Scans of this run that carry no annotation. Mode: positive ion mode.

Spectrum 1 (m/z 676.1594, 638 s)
447.294 | 100
409.272 | 73
651.431 | 71
424.273 | 68
482.317 | 67
673.458 | 67
621.421 | 65
563.375 | 63
389.251 | 62
505.338 | 61
117.095 | 60
453.294 | 60
673.715 | 58
380.249 | 57
438.292 | 57
419.267 | 54
467.307 | 50
511.336 | 50
395.254 | 49
672.793 | 47
477.307 | 46
673.122 | 46
489.326 | 45
525.357 | 45
157.109 | 44

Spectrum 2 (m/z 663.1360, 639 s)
447.294 | 100
117.096 | 92
438.292 | 75
175.137 | 74
431.283 | 72
505.337 | 70
489.321 | 70
433.280 | 68
389.252 | 67
621.423 | 65
607.406 | 64
563.378 | 64
460.303 | 62
380.250 | 57
467.309 | 57
491.319 | 56
313.203 | 55
549.362 | 52

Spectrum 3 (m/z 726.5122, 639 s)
677.791 | 100
723.482 | 100
117.095 | 84
677.465 | 83
157.127 | 81
447.300 | 81
99.086 | 78
497.316 | 76
505.340 | 75
678.133 | 71
424.272 | 69
381.239 | 66
115.080 | 64
175.137 | 62
526.341 | 62
709.468 | 61
540.357 | 60
402.261 | 59
419.266 | 59
707.148 | 59

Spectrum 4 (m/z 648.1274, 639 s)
629.098 | 100
447.295 | 96
117.096 | 84
108.090 | 84
389.252 | 83
628.760 | 72
175.137 | 71
505.336 | 70
644.780 | 68
157.126 | 66
563.374 | 58
621.420 | 52
115.081 | 46
438.288 | 42
409.272 | 42
448.300 | 41
380.249 | 40
564.382 | 38
438.795 | 36
137.110 | 34
233.178 | 34
467.307 | 31
496.331 | 31
622.424 | 30
351.223 | 30
87.050 | 29
331.212 | 29

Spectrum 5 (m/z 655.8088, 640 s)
653.438 | 100
653.184 | 94
652.932 | 87
431.282 | 78
409.270 | 68
380.249 | 58
175.137 | 56
402.262 | 55
438.291 | 53
433.279 | 53
460.304 | 52
653.683 | 52
389.253 | 50
117.096 | 48
489.325 | 48
447.298 | 47
496.332 | 40
373.240 | 39
652.447 | 38
491.318 | 37
467.309 | 37
460.808 | 36
518.346 | 33
375.237 | 30
431.786 | 30
505.337 | 29
489.824 | 29
518.843 | 28

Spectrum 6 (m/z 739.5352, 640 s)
735.827 | 100
736.160 | 99
736.495 | 87
736.831 | 29
737.505 | 27
736.245 | 22
389.253 | 20
117.096 | 19
447.294 | 18
505.335 | 18
679.462 | 17
461.298 | 15
563.377 | 14
621.419 | 14
432.270 | 13
736.996 | 13
175.136 | 13
490.317 | 13
548.854 | 12
737.163 | 12
433.281 | 11
519.337 | 11
662.783 | 11
496.328 | 11
548.358 | 11
380.250 | 10
725.470 | 10
489.324 | 10

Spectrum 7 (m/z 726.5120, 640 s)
468.302 | 100
447.294 | 93
117.096 | 90
389.252 | 85
505.334 | 81
497.323 | 71
563.375 | 70
526.344 | 67
467.307 | 67
438.291 | 66
679.463 | 63
621.422 | 62
439.279 | 62
555.362 | 61
723.487 | 58

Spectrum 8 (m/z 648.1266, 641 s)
447.294 | 100
505.334 | 86
409.270 | 82
621.422 | 77
117.095 | 72
389.253 | 72
563.380 | 66
175.137 | 62
467.311 | 56
438.290 | 56
233.178 | 51
496.336 | 47
108.091 | 44
628.760 | 44
429.284 | 43
157.125 | 43
629.096 | 42
313.202 | 42
380.250 | 40
525.356 | 39
186.128 | 38
467.813 | 35
622.426 | 32

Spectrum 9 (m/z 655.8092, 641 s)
431.283 | 100
402.261 | 79
653.434 | 77
653.181 | 69
447.292 | 69
489.324 | 66
460.303 | 64
117.096 | 63
438.289 | 61
496.334 | 56
431.784 | 52
380.246 | 51
467.313 | 49
375.238 | 48
409.271 | 48
433.280 | 45
389.253 | 43
505.336 | 40
373.241 | 38
652.937 | 38
491.324 | 37
409.771 | 36
460.807 | 35
175.137 | 35
518.345 | 34
351.229 | 32
402.760 | 32
344.221 | 31

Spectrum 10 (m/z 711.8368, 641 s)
710.233 | 100
117.096 | 67
709.986 | 65
709.479 | 61
108.091 | 50
388.244 | 46
692.130 | 45
663.122 | 44
417.268 | 41
447.298 | 40
87.049 | 40
424.274 | 39
467.310 | 39
621.419 | 37
115.080 | 36
175.136 | 36
446.289 | 36
489.329 | 35
708.821 | 35
389.253 | 34
233.178 | 33
438.292 | 33
157.126 | 30
563.375 | 30
533.353 | 29
431.284 | 29
692.468 | 29
679.465 | 29

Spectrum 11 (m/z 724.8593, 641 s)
721.485 | 100
721.822 | 73
721.151 | 66
722.160 | 39
447.296 | 25
722.499 | 22
505.331 | 20
409.268 | 20
526.343 | 19
497.321 | 19
117.095 | 19
99.084 | 19
410.260 | 19
721.750 | 19
563.376 | 18
679.461 | 18
439.281 | 17
389.252 | 17
175.136 | 17
468.300 | 17
467.308 | 15
133.091 | 15
621.424 | 14
555.368 | 14
157.127 | 14
438.287 | 13
721.989 | 13
497.825 | 13

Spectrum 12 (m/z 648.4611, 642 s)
447.296 | 100
389.251 | 82
505.335 | 75
621.417 | 71
117.096 | 63
380.249 | 60
563.379 | 58
438.291 | 58
409.270 | 51
175.138 | 51
467.312 | 51
496.328 | 49
313.200 | 40
108.091 | 34
157.108 | 33
371.242 | 33
351.227 | 31
525.350 | 31

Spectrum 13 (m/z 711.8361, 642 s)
447.293 | 100
679.461 | 90
709.986 | 86
710.237 | 77
663.121 | 75
505.343 | 71
175.138 | 71
380.250 | 67
662.784 | 66
709.483 | 65
389.251 | 64
438.291 | 61
475.310 | 58
621.418 | 56
405.248 | 56
117.096 | 56
504.328 | 56
388.242 | 55
482.318 | 54
99.086 | 49
563.378 | 48
417.268 | 48
467.306 | 48
663.452 | 43

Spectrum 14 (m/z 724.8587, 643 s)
721.486 | 100
721.820 | 69
721.150 | 67
722.154 | 31
468.305 | 28
447.292 | 23
722.488 | 22
389.252 | 19
526.344 | 18
621.418 | 18
721.739 | 18
679.457 | 17
438.291 | 17
467.315 | 16
117.094 | 16
505.339 | 15
157.123 | 15
721.245 | 15
439.283 | 15
497.319 | 15
584.387 | 14
681.441 | 14
391.234 | 13
475.307 | 12
563.379 | 12
175.137 | 12
410.262 | 12
99.085 | 11

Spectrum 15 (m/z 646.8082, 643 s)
447.294 | 100
389.253 | 85
621.418 | 74
505.337 | 70
467.311 | 67
643.776 | 64
438.291 | 62
409.269 | 50
117.096 | 50
175.137 | 49
644.108 | 49
563.379 | 48
643.432 | 43
380.248 | 41
496.331 | 36
644.440 | 36
371.241 | 34
622.422 | 34
313.204 | 32
438.792 | 31
525.356 | 30
157.125 | 25
467.814 | 25
351.227 | 25
331.213 | 25
448.298 | 24
233.178 | 23

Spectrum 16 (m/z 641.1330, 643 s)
409.270 | 100
438.290 | 87
389.254 | 82
467.312 | 81
380.250 | 76
447.294 | 75
496.331 | 70
117.096 | 53
467.813 | 41
525.353 | 40
505.334 | 40
371.244 | 37
351.228 | 36
409.770 | 36
438.792 | 34
175.137 | 34
313.202 | 32
563.378 | 32
496.832 | 32
233.180 | 31
621.420 | 29
380.751 | 27
186.129 | 27
525.854 | 25
157.106 | 23
554.378 | 22
429.284 | 22
448.303 | 19

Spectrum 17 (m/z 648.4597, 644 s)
447.293 | 100
438.290 | 82
621.419 | 75
563.376 | 74
505.335 | 73
389.253 | 62
409.268 | 58
117.096 | 56
467.310 | 55
496.332 | 50
645.676 | 42
380.250 | 41
467.811 | 40
175.137 | 35
313.201 | 35
525.353 | 34
645.931 | 34

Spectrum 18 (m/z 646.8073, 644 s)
621.418 | 100
447.295 | 97
505.337 | 89
389.254 | 87
438.291 | 79
563.376 | 70
380.249 | 66
467.309 | 66
409.270 | 66
175.136 | 57
467.814 | 50
117.095 | 48
496.332 | 46
643.771 | 45
351.227 | 43
313.201 | 41
438.792 | 37
643.438 | 37
186.129 | 35
429.284 | 32
525.350 | 30
371.244 | 30
622.421 | 30
506.339 | 29

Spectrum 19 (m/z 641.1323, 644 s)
467.311 | 100
409.269 | 100
438.290 | 92
380.248 | 87
447.294 | 73
389.253 | 67
496.331 | 65
117.096 | 49
505.336 | 46
438.793 | 40
351.227 | 38
467.814 | 37
496.834 | 35
409.770 | 34
371.241 | 32
186.128 | 32
175.137 | 31
313.200 | 30
525.353 | 29
563.377 | 28
621.420 | 26
554.372 | 25
380.752 | 24
157.108 | 21
448.296 | 20
429.284 | 19
525.853 | 19
331.211 | 19

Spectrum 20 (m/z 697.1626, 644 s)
677.456 | 100
695.474 | 96
117.096 | 94
389.249 | 80
648.444 | 77
563.380 | 74
648.112 | 71
679.462 | 70
505.334 | 68
438.290 | 68
115.079 | 66
175.137 | 66
678.137 | 66
621.423 | 60
678.456 | 60
395.255 | 59
677.797 | 58
651.429 | 56
233.179 | 55
447.296 | 55
678.952 | 55
419.263 | 52
87.049 | 51
693.469 | 49
678.691 | 46
137.111 | 45
525.348 | 45
361.222 | 43

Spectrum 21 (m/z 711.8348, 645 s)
117.095 | 100
710.232 | 100
446.287 | 99
417.266 | 99
409.270 | 98
447.296 | 98
621.420 | 94
679.457 | 92
504.328 | 92
467.309 | 87
438.289 | 85
563.377 | 80
505.336 | 79
709.987 | 78
475.308 | 75
695.459 | 73

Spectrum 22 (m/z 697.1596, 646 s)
117.096 | 100
389.254 | 92
505.335 | 78
511.336 | 77
447.296 | 72
157.125 | 71
233.178 | 71
409.270 | 70
679.463 | 68
621.422 | 67
424.273 | 64
175.138 | 63
677.455 | 63
482.316 | 61
648.445 | 58
453.292 | 56
563.377 | 55
419.264 | 54
380.248 | 53
648.111 | 53
395.255 | 48
438.290 | 47
496.335 | 47
115.079 | 44

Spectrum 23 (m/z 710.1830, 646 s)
706.807 | 100
707.145 | 94
706.474 | 65
707.479 | 58
409.269 | 53
389.252 | 50
117.096 | 48
679.460 | 48
447.296 | 46
475.310 | 44
417.263 | 43
446.286 | 42
505.333 | 39
467.311 | 37
563.379 | 36
695.457 | 32
562.374 | 32
388.246 | 30
438.292 | 30
621.420 | 30
533.351 | 29
525.348 | 28
405.245 | 26
175.138 | 25
637.416 | 25
351.230 | 24
663.111 | 24

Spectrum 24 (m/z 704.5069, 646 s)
648.444 | 100
648.110 | 95
446.287 | 71
475.309 | 66
417.267 | 58
648.778 | 55
504.327 | 53
389.253 | 52
438.290 | 51
175.137 | 51
447.296 | 49
388.245 | 47
463.288 | 46
505.336 | 44
405.248 | 44
533.350 | 43
117.097 | 43
380.246 | 42
467.312 | 42
525.354 | 40
504.831 | 35
409.267 | 35
496.332 | 32
475.810 | 31
702.138 | 30
591.387 | 29
679.461 | 28
563.380 | 27

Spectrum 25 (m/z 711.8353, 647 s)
447.295 | 100
505.337 | 94
475.309 | 87
446.290 | 86
504.330 | 82
117.096 | 81
389.252 | 78
710.239 | 73
679.463 | 67
417.267 | 66
621.421 | 64
359.224 | 62
696.809 | 60
409.271 | 59
563.378 | 59
467.311 | 56
438.292 | 55

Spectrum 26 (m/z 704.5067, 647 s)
648.445 | 100
475.309 | 89
648.112 | 87
648.779 | 77
117.095 | 65
417.265 | 60
447.294 | 59
504.329 | 59
409.268 | 57
649.114 | 55
438.293 | 54
389.251 | 48
446.290 | 48
467.313 | 47
405.247 | 44
380.249 | 44
533.349 | 44
496.328 | 43
388.249 | 42
475.810 | 41
463.292 | 40
175.136 | 38
702.470 | 37
157.126 | 33
621.417 | 33
563.372 | 33
505.331 | 32
682.468 | 32

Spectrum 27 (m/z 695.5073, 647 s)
692.471 | 100
692.140 | 69
447.293 | 68
482.316 | 64
621.419 | 63
692.804 | 63
175.137 | 60
424.278 | 58
505.334 | 57
389.255 | 53
679.460 | 53
419.263 | 52
453.298 | 51
409.269 | 45
467.311 | 43
511.336 | 43
496.334 | 42
395.256 | 40
477.305 | 39
651.428 | 39
693.468 | 38
117.095 | 38
563.378 | 37
424.778 | 37
648.116 | 37
361.224 | 36
438.289 | 34
535.349 | 33

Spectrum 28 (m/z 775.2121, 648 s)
696.806 | 100
697.147 | 67
467.310 | 66
409.271 | 65
438.287 | 61
525.357 | 54
496.837 | 52
554.371 | 51
117.096 | 49
760.179 | 49
175.138 | 48
711.822 | 47
447.290 | 45
737.495 | 43
505.335 | 42
157.127 | 39
496.327 | 38
584.397 | 37
767.508 | 37
760.510 | 36
697.474 | 35
512.329 | 35
711.477 | 34
554.874 | 34
186.131 | 33
99.086 | 33
389.259 | 32
679.466 | 32

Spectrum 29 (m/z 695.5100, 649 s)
505.337 | 100
447.295 | 95
395.251 | 92
453.297 | 88
389.253 | 86
679.457 | 86
409.271 | 82
438.293 | 80
692.806 | 78
621.419 | 75
117.095 | 75
692.476 | 73
380.247 | 72
477.308 | 69
419.262 | 69
563.376 | 69
424.277 | 69
496.332 | 68
692.138 | 67
651.426 | 66
175.137 | 65
648.446 | 63
680.466 | 62
648.109 | 61
482.316 | 59
535.349 | 59
467.307 | 56
361.222 | 50

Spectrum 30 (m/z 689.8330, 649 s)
453.295 | 100
424.274 | 84
482.315 | 82
438.290 | 79
447.296 | 76
395.257 | 76
409.269 | 75
467.308 | 71
380.249 | 68
496.331 | 60
540.355 | 55
419.263 | 55
477.305 | 52
648.109 | 52
389.254 | 50
175.137 | 50
511.338 | 49
366.233 | 45
424.781 | 42
453.797 | 41
117.095 | 40
460.304 | 39
361.222 | 39
409.772 | 38
505.337 | 38
648.443 | 36
563.377 | 35
540.859 | 34

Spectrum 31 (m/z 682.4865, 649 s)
678.948 | 100
679.455 | 82
680.716 | 54
117.096 | 53
662.790 | 52
680.966 | 50
680.459 | 48
447.295 | 41
663.459 | 40
679.199 | 40
175.137 | 35
409.271 | 32
389.253 | 31
563.375 | 31
132.105 | 27
460.306 | 27
663.122 | 26
115.078 | 26
505.332 | 26
678.701 | 25
467.306 | 24
380.250 | 23
431.285 | 22
99.086 | 22
667.441 | 22
433.279 | 21
137.111 | 21
108.090 | 19

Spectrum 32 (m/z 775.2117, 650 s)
697.141 | 100
696.814 | 67
697.473 | 60
467.311 | 57
409.272 | 54
760.516 | 52
117.095 | 50
380.251 | 50
711.485 | 46
505.334 | 43
389.252 | 42
570.367 | 38
438.291 | 38
438.788 | 38
648.444 | 37
760.180 | 36
175.137 | 35
99.085 | 34
554.878 | 33
496.330 | 31
512.328 | 30
467.810 | 30
621.424 | 30
726.495 | 29
697.822 | 28
525.855 | 27
760.844 | 27
648.118 | 26

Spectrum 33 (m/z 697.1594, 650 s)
453.298 | 100
409.270 | 85
621.418 | 80
679.460 | 76
482.316 | 74
447.293 | 74
563.380 | 73
511.337 | 71
505.336 | 70
424.273 | 67
467.312 | 66
380.249 | 66

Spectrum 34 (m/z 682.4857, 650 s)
679.461 | 100
678.948 | 76
680.467 | 61
680.719 | 53
175.137 | 46
447.297 | 43
431.281 | 42
505.333 | 38
467.311 | 38
117.095 | 37
621.418 | 36
679.201 | 36
665.447 | 35
662.789 | 35
433.281 | 33
409.273 | 32
680.979 | 30
518.350 | 28
389.253 | 28
402.258 | 28
132.107 | 28
99.085 | 27
115.078 | 25
663.452 | 25
186.128 | 25
489.325 | 23
373.241 | 23
87.051 | 22

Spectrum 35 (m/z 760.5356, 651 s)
697.145 | 100
758.254 | 85
175.138 | 70
711.817 | 66
489.327 | 62
438.290 | 61
757.779 | 61
548.354 | 60
117.094 | 59
431.285 | 57
696.806 | 56
712.152 | 54
758.014 | 54
482.316 | 52
432.271 | 52
157.128 | 50
447.298 | 50
758.519 | 50
453.295 | 48
99.087 | 47
410.261 | 46
758.864 | 46
519.337 | 45
380.245 | 44
505.337 | 44
606.903 | 43
725.467 | 42
621.423 | 40

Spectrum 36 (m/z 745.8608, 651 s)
697.141 | 100
696.813 | 81
697.482 | 68
726.155 | 65
726.492 | 51
431.277 | 42
453.296 | 39
742.841 | 36
743.503 | 34
482.321 | 34
743.174 | 34
366.237 | 33
726.823 | 31
727.160 | 27
405.249 | 27
742.177 | 26
424.276 | 26
477.303 | 25
87.049 | 25
709.475 | 23
651.425 | 23
679.448 | 23
99.083 | 21
682.449 | 21
313.199 | 20
682.131 | 20
381.233 | 20
468.801 | 20

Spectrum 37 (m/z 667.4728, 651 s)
648.107 | 100
648.445 | 94
648.779 | 57
663.791 | 23
664.122 | 21
664.445 | 20
649.114 | 15
505.335 | 12
447.295 | 12
467.321 | 10
87.048 | 9
563.376 | 9
117.096 | 9
663.444 | 9
389.254 | 8
649.444 | 8
108.091 | 8
380.255 | 8
438.290 | 7
137.110 | 7
583.394 | 6
186.128 | 6

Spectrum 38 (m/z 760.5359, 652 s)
432.275 | 100
696.808 | 88
447.297 | 83
117.095 | 75
758.032 | 75
697.142 | 70
409.270 | 67
758.263 | 63
737.508 | 63
745.507 | 62
682.472 | 62
697.477 | 61
577.379 | 60
496.328 | 59
679.463 | 58
745.847 | 58
468.311 | 57
461.295 | 57
490.319 | 57
525.354 | 56
410.260 | 54
711.818 | 53
519.339 | 52
563.380 | 51
157.109 | 50
175.139 | 49
460.300 | 48
133.091 | 48

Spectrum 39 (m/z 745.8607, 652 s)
697.141 | 100
697.474 | 82
117.095 | 81
696.810 | 72
439.283 | 68
175.138 | 63
410.258 | 56
99.086 | 56
395.259 | 55
468.300 | 51
726.169 | 51
453.293 | 48
497.325 | 45
526.344 | 44
679.462 | 44
743.516 | 43
424.269 | 43
742.166 | 43
726.489 | 41
621.417 | 41
743.857 | 40
389.254 | 38
477.306 | 38
438.287 | 37
682.144 | 37
737.506 | 36
682.459 | 35
87.050 | 34

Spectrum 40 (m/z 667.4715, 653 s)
648.447 | 100
648.117 | 89
648.779 | 48
117.096 | 36
447.298 | 30
664.124 | 29
389.254 | 24
409.269 | 22
663.788 | 22
563.381 | 20
621.418 | 20
108.092 | 20
649.117 | 18
467.311 | 15
438.288 | 14
496.833 | 13
525.350 | 13
99.085 | 13
664.441 | 13
505.331 | 13
175.135 | 13
115.080 | 13
665.443 | 12
186.127 | 12
380.246 | 11

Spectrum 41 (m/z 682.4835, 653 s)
679.458 | 100
680.466 | 69
680.720 | 69
447.295 | 64
563.379 | 55
402.265 | 55
117.096 | 54
431.283 | 52
460.305 | 50
467.315 | 50
438.295 | 47
389.253 | 47
433.281 | 47
678.956 | 46
665.447 | 45
621.421 | 45
505.338 | 43
489.322 | 42

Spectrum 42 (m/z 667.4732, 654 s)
648.450 | 100
648.114 | 95
447.297 | 51
621.424 | 48
389.255 | 43
438.289 | 42
505.336 | 41
525.352 | 37
117.096 | 37
648.779 | 36
409.273 | 34
563.381 | 32
175.138 | 31
649.116 | 30
380.249 | 29
108.091 | 26
467.316 | 25
664.447 | 25
99.086 | 25
157.127 | 25
664.123 | 25
496.328 | 25
665.452 | 22
622.424 | 21
157.108 | 19
186.127 | 19

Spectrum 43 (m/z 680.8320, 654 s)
677.712 | 100
677.961 | 83
678.216 | 59
677.464 | 57
678.457 | 52
678.703 | 33
447.297 | 29
438.293 | 26
621.421 | 25
389.256 | 24
117.095 | 24
678.952 | 24
433.278 | 23
375.239 | 22
677.794 | 21
665.449 | 21
402.263 | 20
380.251 | 20
431.283 | 20
505.338 | 19
491.323 | 19
607.403 | 18
409.270 | 16
467.315 | 16
489.326 | 16
460.305 | 15
496.334 | 15
373.243 | 15

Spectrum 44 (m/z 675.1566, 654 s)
431.284 | 100
460.306 | 77
467.315 | 69
409.271 | 64
489.324 | 63
402.264 | 62
117.096 | 60
438.295 | 60
447.295 | 53
175.137 | 47
518.347 | 44
496.337 | 43
380.249 | 42
433.280 | 42
621.423 | 41
467.814 | 40
389.255 | 40
505.338 | 37
373.241 | 35
375.242 | 35
351.231 | 34
489.824 | 32
460.807 | 31
431.788 | 29
673.462 | 29
313.203 | 28
525.357 | 27
491.319 | 25

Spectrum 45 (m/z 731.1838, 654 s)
682.473 | 100
682.134 | 71
682.800 | 66
711.486 | 64
711.820 | 47
728.502 | 46
117.096 | 43
683.137 | 42
727.499 | 33
447.289 | 29
712.148 | 27
87.050 | 27
728.164 | 26
505.348 | 25
714.977 | 24
728.836 | 24
679.462 | 24
728.004 | 23
563.387 | 23
388.246 | 23
446.289 | 23
667.469 | 23
489.335 | 23
697.144 | 23
409.273 | 22
175.139 | 22
387.241 | 21
409.774 | 20

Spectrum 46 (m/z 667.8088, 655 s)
447.296 | 100
467.311 | 85
563.381 | 84
438.292 | 83
621.420 | 80
409.272 | 79
505.336 | 79
389.253 | 68
648.444 | 64
175.136 | 61
117.096 | 58
380.249 | 58
496.336 | 56
648.111 | 50
438.791 | 45
233.178 | 44
157.126 | 40
313.202 | 37
409.774 | 37
648.781 | 36
525.350 | 35
331.211 | 34

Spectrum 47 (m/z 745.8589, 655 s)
468.301 | 100
410.259 | 92
682.469 | 86
439.282 | 84
497.326 | 83
682.129 | 81
737.499 | 77
447.293 | 74
391.232 | 73
679.462 | 72
117.096 | 70
438.289 | 70
409.268 | 66
526.342 | 64
563.378 | 61

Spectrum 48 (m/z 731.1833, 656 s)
682.462 | 100
682.134 | 83
117.097 | 65
728.501 | 56
467.311 | 49
505.332 | 47
679.459 | 47
475.306 | 45
621.420 | 45
504.330 | 44
682.803 | 44
446.290 | 43
157.126 | 41
438.294 | 41
711.483 | 41
175.137 | 38
417.270 | 38
431.280 | 36
712.149 | 35
405.251 | 35
496.335 | 35
563.377 | 34
447.297 | 33
504.834 | 32
728.996 | 31
477.303 | 31
460.309 | 30
711.820 | 29

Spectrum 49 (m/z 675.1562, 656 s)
409.271 | 100
438.289 | 93
431.284 | 88
460.306 | 84
447.295 | 78
467.310 | 76
489.324 | 72
402.261 | 70
380.248 | 61
389.254 | 58
433.279 | 56
496.333 | 55
175.137 | 54
117.096 | 50
467.811 | 46
460.805 | 45
554.375 | 44
518.343 | 41
373.242 | 41
489.826 | 40
438.793 | 40
547.367 | 40
431.783 | 38
313.202 | 38
525.352 | 36
607.403 | 35
351.227 | 33
375.235 | 33

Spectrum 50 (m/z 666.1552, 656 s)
663.119 | 100
447.295 | 69
662.789 | 68
621.418 | 64
663.454 | 58
563.378 | 53
389.254 | 53
409.268 | 49
505.337 | 47
380.249 | 45
438.292 | 43
496.333 | 43
467.310 | 41
175.137 | 38
117.095 | 37
409.772 | 33
313.202 | 32
496.837 | 28
525.353 | 27
351.236 | 25
157.108 | 24
662.952 | 24
554.374 | 23
622.421 | 23
438.794 | 23
467.813 | 23
108.090 | 22
487.328 | 22

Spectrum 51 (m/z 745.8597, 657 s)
447.297 | 100
468.301 | 91
117.095 | 84
526.344 | 83
497.327 | 76
438.284 | 74
467.314 | 65
682.467 | 65
497.823 | 64
389.254 | 64
439.282 | 63
621.419 | 63
613.415 | 61
563.381 | 61
409.271 | 60
175.138 | 59
504.330 | 59
410.257 | 58
731.165 | 57
525.346 | 55
87.050 | 55

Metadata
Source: Mus musculus
Mass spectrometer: impact
Preparation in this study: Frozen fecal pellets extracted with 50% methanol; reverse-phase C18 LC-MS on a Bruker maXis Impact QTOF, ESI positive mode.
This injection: method: LC-MS C18 positive ESI, maXis Impact; latitude and longitude as deposited: 32.84 N, 117.26 W; infection phase: post; extract: 50% methanol; health: Chagas disease (infected); time: day 17 post-infection; treatment: Trypanosoma cruzi infection (CL+Luc); material: feces
